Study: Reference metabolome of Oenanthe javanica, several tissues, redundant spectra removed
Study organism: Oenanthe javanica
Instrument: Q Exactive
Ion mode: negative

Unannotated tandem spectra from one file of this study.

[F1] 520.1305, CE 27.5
61.9870  1.00, 209.0812  0.83, 179.0341  0.50, 194.0578  0.40, 59.0125  0.24,
71.0125  0.15, 101.0232  0.11, 96.9589  0.11, 135.0443  0.10, 413.1451  0.10,
359.2810  0.08, 153.0180  0.07, 85.0282  0.07, 89.0231  0.06

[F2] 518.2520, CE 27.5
152.9949  1.00, 78.9578  0.43, 431.2202  0.22, 96.9684  0.05, 171.0057  0.04,
518.2531  0.03, 432.2235  0.02

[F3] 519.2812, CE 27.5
59.0125  1.00, 177.0186  0.12, 71.0125  0.10, 459.2598  0.09, 96.9588  0.08,
101.0232  0.08, 399.2388  0.07, 417.2492  0.07, 89.0231  0.05, 191.0554  0.05,
85.0282  0.05, 113.0232  0.04, 433.1628  0.04, 357.2650  0.04

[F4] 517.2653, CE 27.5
281.1758  1.00, 253.0926  0.69, 169.0861  0.61, 59.0125  0.33, 263.1651  0.33,
96.9590  0.20, 71.0125  0.18, 101.0232  0.17, 89.0232  0.14, 111.0804  0.14,
282.1790  0.11, 183.1020  0.09, 113.0233  0.09, 125.0963  0.08

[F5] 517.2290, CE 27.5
517.2288  1.00, 249.0613  0.17, 59.0125  0.17, 191.0556  0.15, 113.0233  0.15,
85.0283  0.14, 267.1599  0.12, 71.0126  0.12, 75.0075  0.11, 179.1070  0.07,
99.0076  0.06, 87.0075  0.05, 267.0717  0.05, 95.0127  0.05

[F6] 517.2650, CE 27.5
281.1758  1.00, 169.0862  0.79, 253.0927  0.62, 121.0284  0.51, 401.0877  0.36,
96.9589  0.31, 59.0125  0.30, 263.1650  0.27, 111.0804  0.20, 101.0232  0.16,
71.0125  0.16, 89.0232  0.12, 125.0960  0.11, 313.0716  0.10

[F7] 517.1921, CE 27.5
199.0969  1.00, 155.1069  0.82, 96.9589  0.58, 431.1602  0.44, 517.1973  0.42,
93.0334  0.31, 111.0440  0.23, 241.1078  0.22, 301.1293  0.21, 473.1714  0.21,
137.0235  0.15, 137.0961  0.13, 59.0125  0.13, 191.0552  0.12

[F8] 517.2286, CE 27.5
517.2293  1.00, 59.0125  0.27, 113.0233  0.18, 85.0282  0.17, 249.0614  0.16,
71.0125  0.14, 75.0075  0.13, 191.0554  0.12, 96.9589  0.09, 69.0332  0.09,
99.0075  0.09, 267.0723  0.08, 267.1598  0.07, 87.0075  0.07

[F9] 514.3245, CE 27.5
61.9870  1.00

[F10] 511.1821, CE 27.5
167.0341  1.00, 152.0106  0.74, 108.0206  0.33, 199.0969  0.25, 155.1069  0.23,
283.1185  0.14, 123.0440  0.12, 96.9588  0.07, 241.1080  0.07, 87.0437  0.06,
343.1389  0.05, 59.0126  0.05, 137.0963  0.05, 153.0135  0.04

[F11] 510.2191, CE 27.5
61.9870  1.00, 96.9588  0.08, 59.0125  0.05, 69.0332  0.04, 425.1496  0.04,
191.0557  0.04, 71.0126  0.02, 203.0191  0.02, 450.2303  0.02

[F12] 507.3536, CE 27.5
507.3537  1.00, 71.0125  0.59, 101.0232  0.37, 85.0282  0.29, 59.0125  0.28,
113.0233  0.23, 161.0447  0.19, 73.0282  0.16, 89.0232  0.13, 345.3010  0.10,
83.0126  0.08, 96.9589  0.07, 99.0076  0.07, 95.0126  0.05
